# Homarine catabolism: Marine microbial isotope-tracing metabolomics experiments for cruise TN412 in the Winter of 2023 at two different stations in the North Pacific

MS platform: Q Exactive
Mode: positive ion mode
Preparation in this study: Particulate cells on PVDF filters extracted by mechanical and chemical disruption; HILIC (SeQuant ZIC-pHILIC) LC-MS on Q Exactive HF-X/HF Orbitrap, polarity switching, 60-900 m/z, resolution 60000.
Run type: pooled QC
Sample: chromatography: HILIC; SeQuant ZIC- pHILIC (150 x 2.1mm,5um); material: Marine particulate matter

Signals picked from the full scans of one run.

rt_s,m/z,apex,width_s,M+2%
445,196.108,9.0e4,20,-
445,148.097,4.8e4,17,-
446,151.116,4.2e4,12,-
446,217.107,3.9e4,36,-
447,133.099,6.7e4,16,-
448,285.145,2.6e5,22,-
448,73.532,4.4e4,13,-
449,207.170,1.1e5,10,-
449,144.066,3.5e4,12,-
449,198.124,3.4e4,6,-
449,98.060,3.2e4,17,-
449,83.536,3.2e4,12,-
450,67.042,3.1e4,23,-
451,384.109,1.3e5,16,-
451,94.547,4.9e4,6,-
451,75.100,4.7e4,32,-
452,86.097,2.2e5,9,-
452,77.073,1.3e5,15,-
452,90.092,9.6e4,16,-
452,437.161,8.6e4,17,-
452,191.139,6.7e4,13,-
452,362.023,3.4e4,10,-
452,122.970,3.4e4,54,-
452,112.421,3.3e4,25,-
452,108.081,3.0e4,11,-
452,354.099,2.9e4,18,-
453,113.110,1.3e5,5,-
453,326.056,1.0e5,15,-
453,206.046,4.7e4,13,-
454,401.125,2.3e5,11,-
454,85.077,2.0e5,6,-
454,259.148,3.6e4,50,-
455,165.071,4.1e4,31,-
455,125.045,3.0e4,20,-
455,152.082,3.0e4,17,-
456,78.081,3.2e4,15,-
457,86.097,2.9e5,11,-
457,213.094,5.1e4,17,-
457,382.082,4.4e4,13,-
458,114.128,3.3e4,16,-
